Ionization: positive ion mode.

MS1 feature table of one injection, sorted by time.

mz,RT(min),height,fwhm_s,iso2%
715.200,15.47,3.5e1,14,-
807.539,15.48,9.5e1,5,-
712.452,15.48,8.4e1,8,-
597.480,15.48,6.2e1,6,-
736.478,15.48,5.0e1,8,-
149.024,15.48,8.6e1,70,-
792.531,15.48,8.1e1,6,-
243.884,15.48,6.0e1,19,-
706.407,15.48,5.3e1,7,-
848.522,15.48,3.9e1,3,-
737.461,15.49,6.1e1,11,-
607.299,15.49,5.9e1,4,-
483.261,15.49,4.6e1,6,-
229.140,15.49,4.2e1,6,-
835.449,15.49,3.7e1,3,-
847.511,15.50,3.7e1,3,-
729.452,15.51,1.0e2,17,-
798.525,15.51,7.0e1,5,-
282.278,15.51,4.8e1,17,-
748.462,15.51,4.1e1,5,-
704.418,15.51,3.5e1,5,-
724.488,15.52,6.2e1,10,-
675.438,15.52,3.7e1,5,-
821.508,15.53,8.2e1,8,-
707.457,15.53,9.3e1,18,-
766.483,15.53,7.7e1,9,-
722.468,15.53,7.3e1,7,-
986.583,15.53,5.7e1,16,-
702.449,15.53,4.2e1,6,-
776.519,15.53,3.9e1,5,-
616.412,15.54,1.4e2,7,-
765.469,15.54,1.2e2,24,-
229.144,15.54,4.3e1,13,-
696.433,15.54,4.2e1,4,-
672.424,15.55,8.6e1,30,-
399.258,15.55,7.8e1,3,-
740.520,15.55,7.1e1,16,-
760.511,15.55,7.0e1,9,-
697.396,15.55,5.6e1,14,-
688.425,15.55,5.1e1,4,-
262.251,15.55,4.8e1,12,-
662.437,15.55,4.4e1,3,-
969.573,15.55,4.4e1,4,-
596.478,15.55,4.3e1,11,-
237.150,15.55,3.7e1,8,-
451.286,15.56,1.3e2,7,-
632.414,15.56,9.0e1,8,-
316.201,15.56,8.4e1,7,-
985.569,15.56,7.9e1,12,-
594.281,15.56,6.9e1,4,-
726.484,15.56,6.3e1,3,-
315.191,15.56,5.6e1,5,-
686.274,15.56,4.5e1,3,-
648.402,15.56,4.0e1,5,-
417.244,15.56,3.8e1,5,-
665.405,15.57,9.3e1,7,-
805.501,15.57,9.1e1,4,-
783.439,15.57,9.0e1,3,-
587.464,15.57,7.6e1,10,-
727.426,15.57,6.8e1,4,-
467.280,15.57,6.4e1,4,-
315.196,15.57,5.1e1,8,-
103.959,15.57,4.3e1,36,-
415.248,15.57,4.2e1,7,-
318.211,15.57,4.1e1,7,-
529.393,15.57,4.0e1,8,-
690.449,15.57,3.9e1,5,-
661.410,15.57,3.6e1,11,-
434.276,15.57,3.5e1,4,-
814.535,15.57,3.5e1,6,-
605.475,15.57,3.4e1,5,-
743.400,15.58,7.1e1,6,-
847.507,15.58,5.5e1,4,-
951.575,15.58,5.4e1,4,-
221.152,15.58,4.5e1,6,-
382.246,15.58,4.1e1,7,-
385.244,15.58,3.7e1,4,-
569.430,15.58,3.7e1,7,-
696.445,15.58,3.4e1,7,-
588.450,15.58,3.4e1,4,-
631.415,15.58,1.1e2,7,-
613.453,15.58,9.7e1,6,-
597.488,15.58,9.3e1,17,-
381.240,15.58,8.2e1,6,-
343.227,15.58,5.9e1,7,-
584.438,15.58,5.8e1,5,-
384.259,15.58,5.8e1,3,-
688.440,15.58,5.7e1,3,-
705.431,15.58,5.0e1,4,-
659.396,15.58,4.0e1,10,-
647.408,15.58,3.9e1,3,-
667.421,15.58,3.9e1,6,-
638.276,15.58,3.6e1,2,-
675.275,15.58,3.5e1,6,-
653.262,15.59,1.2e2,5,-
749.434,15.59,9.4e1,8,-
838.573,15.59,9.2e1,7,29
381.245,15.59,7.3e1,5,-
830.527,15.59,5.8e1,4,-
391.283,15.59,5.2e1,9,-
651.429,15.59,4.9e1,9,-
813.543,15.59,4.5e1,8,-
845.498,15.59,4.3e1,10,-
824.550,15.60,1.0e2,7,-
843.489,15.60,9.8e1,12,-
761.479,15.60,7.3e1,6,-
663.388,15.60,6.4e1,14,-
844.477,15.60,5.9e1,5,-
717.400,15.60,5.1e1,4,-
836.539,15.60,5.0e1,10,-
531.385,15.60,4.8e1,4,-
720.452,15.60,4.4e1,4,-
656.285,15.60,4.1e1,11,-
850.564,15.60,3.9e1,8,-
690.435,15.60,3.6e1,4,-
884.488,15.60,3.4e1,4,-
790.469,15.61,1.0e2,5,-
749.421,15.61,9.0e1,5,-
643.459,15.61,9.0e1,6,-
834.499,15.61,5.0e1,5,-
716.500,15.61,4.6e1,4,-
692.426,15.61,4.3e1,9,-
433.283,15.61,4.1e1,5,-
673.284,15.61,3.7e1,5,-
739.435,15.62,7.1e1,4,-
666.416,15.62,5.3e1,4,-
598.486,15.62,4.6e1,10,-
704.431,15.62,4.3e1,8,-
714.475,15.63,8.9e1,12,-
758.566,15.63,5.8e1,10,-
723.479,15.63,4.6e1,7,-
590.495,15.63,4.4e1,3,-
763.476,15.64,7.5e1,8,-
760.496,15.64,6.7e1,5,-
691.425,15.64,5.9e1,8,-
693.424,15.64,4.9e1,9,-
720.444,15.64,4.6e1,5,-
647.400,15.64,4.0e1,6,-
337.271,15.64,3.9e1,14,-
754.502,15.64,3.5e1,6,-
729.447,15.64,9.5e1,9,-
985.579,15.64,9.4e1,6,-
531.395,15.64,6.5e1,6,-
755.427,15.64,6.1e1,5,-
826.555,15.64,5.5e1,7,-
489.353,15.64,5.4e1,4,-
980.624,15.64,5.0e1,7,-
338.340,15.64,4.4e1,3,-
731.449,15.65,1.2e2,8,71
727.442,15.65,9.7e1,8,-
598.495,15.65,4.4e1,5,-
764.497,15.65,4.3e1,13,-
602.455,15.65,3.9e1,3,-
572.473,15.66,7.5e1,15,-
762.486,15.66,6.7e1,4,-
717.289,15.66,6.5e1,8,-
736.476,15.66,5.2e1,4,-
584.446,15.66,4.0e1,4,-
685.289,15.67,9.8e1,3,52
672.299,15.67,8.4e1,4,-
503.371,15.67,8.1e1,5,-
745.475,15.67,7.9e1,4,-
847.524,15.67,6.8e1,7,-
144.984,15.67,5.5e1,54,-
964.623,15.67,5.0e1,12,-
702.281,15.67,3.9e1,5,-
433.294,15.67,3.7e1,4,-
691.279,15.68,1.0e2,7,-
657.297,15.68,5.1e1,5,-
699.418,15.68,5.1e1,6,-
842.565,15.68,4.6e1,12,-
796.555,15.69,1.5e2,14,-
969.581,15.69,8.8e1,8,-
719.293,15.69,5.6e1,6,-
690.454,15.69,5.5e1,4,-
675.454,15.69,4.1e1,4,-
733.271,15.69,4.1e1,5,-
752.498,15.69,5.2e1,5,-
707.251,15.69,4.0e1,4,-
718.289,15.69,3.6e1,4,-
802.502,15.70,1.0e2,5,-
988.619,15.70,4.3e1,9,-
598.484,15.70,3.9e1,6,-
735.283,15.70,3.9e1,2,-
229.140,15.71,4.5e1,15,-
636.269,15.72,8.2e1,5,-
762.501,15.72,4.8e1,3,-
182.962,15.72,4.3e1,16,-
635.259,15.72,3.4e1,5,-
659.253,15.73,1.2e2,6,-
821.497,15.73,8.9e1,10,-
975.575,15.73,6.6e1,7,-
653.268,15.73,5.6e1,6,-
993.580,15.74,6.9e1,8,-
727.459,15.74,6.3e1,5,-
761.492,15.74,5.9e1,5,-
760.516,15.74,5.6e1,6,-
143.960,15.74,5.0e1,6,-
585.267,15.74,4.6e1,4,-
814.537,15.74,4.4e1,3,-
681.415,15.74,3.9e1,6,-
796.548,15.75,1.1e2,5,-
970.596,15.75,6.6e1,11,-
694.437,15.75,4.6e1,3,-
679.377,15.75,4.4e1,7,-
732.471,15.75,3.9e1,3,-
715.207,15.75,3.8e1,10,-
818.522,15.75,3.7e1,3,-
779.532,15.75,9.1e1,6,-
623.291,15.75,5.1e1,4,-
963.621,15.75,3.5e1,4,-
731.477,15.76,9.5e1,6,-
596.473,15.76,3.9e1,7,-
729.461,15.77,9.8e1,11,-
758.569,15.77,9.6e1,4,-
637.631,15.77,3.8e1,5,-
712.473,15.77,3.6e1,4,-
747.490,15.78,1.2e2,8,-
724.486,15.78,5.8e1,5,-
505.374,15.78,5.0e1,11,-
578.279,15.79,7.6e1,4,-
391.286,15.79,5.9e1,6,-
740.527,15.79,5.7e1,7,-
395.224,15.79,3.7e1,6,-
571.470,15.80,1.2e2,8,-
719.430,15.80,7.6e1,6,-
707.465,15.80,7.4e1,13,-
769.534,15.80,4.7e1,4,-
103.958,15.80,3.6e1,11,-
779.414,15.80,7.8e1,6,-
748.499,15.80,7.7e1,6,-
691.443,15.81,1.2e2,5,-
819.450,15.81,1.1e2,6,-
577.285,15.81,1.0e2,6,-
820.465,15.81,8.1e1,5,-
746.473,15.81,6.4e1,9,-
818.509,15.81,6.1e1,3,-
503.344,15.81,5.4e1,5,-
144.982,15.81,4.6e1,12,-
655.424,15.81,4.1e1,3,-
757.408,15.82,1.3e2,6,-
649.404,15.82,1.0e2,5,-
718.448,15.82,9.4e1,6,-
541.393,15.82,8.2e1,6,43
720.451,15.82,5.4e1,6,-
964.628,15.82,5.4e1,6,-
842.538,15.82,4.7e1,4,-
977.584,15.82,3.4e1,6,-
723.402,15.83,1.3e2,5,-
753.476,15.83,1.2e2,5,-
792.494,15.83,1.1e2,4,-
674.440,15.83,1.1e2,37,-
797.443,15.83,1.0e2,5,-
907.594,15.83,8.8e1,5,-
617.419,15.83,7.3e1,4,-
335.261,15.83,7.2e1,7,-
607.298,15.83,6.8e1,26,-
725.412,15.83,6.6e1,5,-
915.433,15.83,6.3e1,5,-
913.444,15.83,6.1e1,4,-
886.560,15.83,4.3e1,4,-
734.438,15.83,3.7e1,3,-
673.436,15.84,1.4e2,5,-
759.441,15.84,1.4e2,6,-
530.392,15.84,1.3e2,7,-
723.390,15.84,1.2e2,4,-
833.510,15.84,1.0e2,7,-
738.522,15.84,9.7e1,5,-
837.460,15.84,9.5e1,5,-
755.492,15.84,9.3e1,5,-
839.552,15.84,8.2e1,5,-
969.579,15.84,7.8e1,5,-
808.553,15.84,6.8e1,3,-
868.581,15.84,6.1e1,5,-
569.422,15.84,5.6e1,3,-
489.349,15.84,5.4e1,11,-
597.485,15.84,4.6e1,6,-
985.577,15.84,4.5e1,3,-
317.216,15.84,3.8e1,5,-
741.388,15.84,3.7e1,4,-
632.406,15.84,3.5e1,2,-
796.538,15.85,6.4e1,2,-
964.615,15.85,5.5e1,6,-
618.424,15.85,4.7e1,4,-
681.403,15.85,4.5e1,3,-
569.436,15.85,4.2e1,9,-
659.409,15.85,3.8e1,4,-
634.416,15.85,3.7e1,5,-
971.616,15.85,3.6e1,6,-
843.479,15.86,8.6e1,4,-
850.566,15.86,6.5e1,7,-
963.612,15.86,5.1e1,7,-
906.574,15.86,4.4e1,4,-
761.431,15.86,6.3e1,5,-
712.446,15.86,3.8e1,5,-
626.462,15.86,3.7e1,5,-
794.543,15.87,6.3e1,10,-
391.285,15.87,5.4e1,11,-
823.542,15.88,1.3e2,5,-
625.447,15.88,8.5e1,8,-
906.584,15.88,6.4e1,9,-
844.485,15.88,5.9e1,7,-
311.239,15.88,5.1e1,4,-
643.459,15.88,5.1e1,4,-
651.436,15.88,5.0e1,2,-
790.506,15.88,4.5e1,6,-
958.662,15.88,4.1e1,4,-
967.576,15.88,3.9e1,6,-
282.278,15.88,3.6e1,6,-
747.478,15.89,1.3e2,4,-
554.515,15.89,8.2e1,9,-
596.485,15.89,3.9e1,6,-
717.409,15.90,4.9e1,4,-
724.365,15.90,3.7e1,4,-
401.286,15.90,3.6e1,9,-
781.513,15.91,1.3e2,5,-
758.560,15.91,9.9e1,15,-
805.507,15.91,8.8e1,3,-
865.487,15.91,6.1e1,5,-
799.544,15.91,5.0e1,4,-
728.520,15.91,4.6e1,6,-
730.498,15.91,1.4e2,27,-
729.455,15.91,9.2e1,18,-
954.580,15.91,8.9e1,7,-
731.487,15.91,8.1e1,7,-
955.564,15.91,5.3e1,6,-
866.536,15.91,5.2e1,8,-
586.448,15.91,4.4e1,7,-
831.495,15.92,1.4e2,6,-
747.464,15.92,1.4e2,5,-
636.265,15.92,1.3e2,5,-
788.495,15.92,1.2e2,3,-
821.472,15.92,8.6e1,5,-
685.258,15.92,7.2e1,4,-
836.585,15.92,7.2e1,3,-
671.282,15.92,6.6e1,9,-
720.460,15.92,4.3e1,4,-
689.432,15.92,4.2e1,8,-
703.265,15.92,4.0e1,4,-
704.425,15.92,3.5e1,10,-
707.424,15.93,1.1e2,3,-
741.406,15.93,6.5e1,5,-
505.361,15.93,6.4e1,5,-
725.397,15.93,5.0e1,5,-
897.432,15.93,4.7e1,5,-
912.552,15.93,4.5e1,12,-
687.256,15.93,4.5e1,5,-
686.252,15.93,4.4e1,5,-
659.398,15.93,3.6e1,7,-
653.269,15.94,1.3e2,5,-
690.467,15.94,9.3e1,32,-
661.307,15.94,8.4e1,3,-
567.409,15.94,6.5e1,4,61
352.321,15.94,5.7e1,6,-
899.440,15.94,5.6e1,4,-
708.437,15.94,5.0e1,6,-
681.417,15.94,4.0e1,7,-
744.464,15.94,3.9e1,5,-
960.662,15.94,3.4e1,9,-
765.470,15.95,6.5e1,3,-
865.500,15.95,5.5e1,6,-
672.434,15.95,5.4e1,6,-
415.233,15.95,3.7e1,4,-
631.404,15.96,6.3e1,7,-
632.402,15.96,5.9e1,5,-
343.230,15.96,5.9e1,4,-
383.257,15.97,1.5e2,5,-
650.433,15.97,1.3e2,19,-
649.413,15.97,1.2e2,4,-
616.419,15.97,1.2e2,4,-
451.284,15.97,1.1e2,5,-
381.242,15.97,7.2e1,7,-
911.533,15.97,7.2e1,11,-
671.269,15.97,5.9e1,5,-
399.254,15.97,4.8e1,3,-
667.279,15.97,4.3e1,3,-
197.117,15.97,3.8e1,5,-
436.295,15.97,3.8e1,6,-
633.419,15.97,1.5e2,6,-
313.273,15.97,1.1e2,14,-
451.290,15.97,9.2e1,6,-
315.194,15.97,7.1e1,5,-
655.283,15.97,7.0e1,6,-
383.365,15.97,5.9e1,6,-
102.075,15.97,4.9e1,13,-
352.324,15.97,4.7e1,4,-
237.148,15.97,3.9e1,7,-
382.251,15.97,3.7e1,3,-
838.568,15.97,3.7e1,5,-
221.153,15.97,3.6e1,3,-
804.542,15.97,3.5e1,5,-
573.488,15.98,1.4e2,15,-
833.492,15.98,1.2e2,6,-
645.273,15.98,1.1e2,6,-
954.570,15.98,9.9e1,14,-
316.203,15.98,9.2e1,5,-
731.490,15.98,5.2e1,4,-
666.412,15.98,5.0e1,8,-
486.256,15.98,4.4e1,5,-
648.414,15.98,4.1e1,13,-
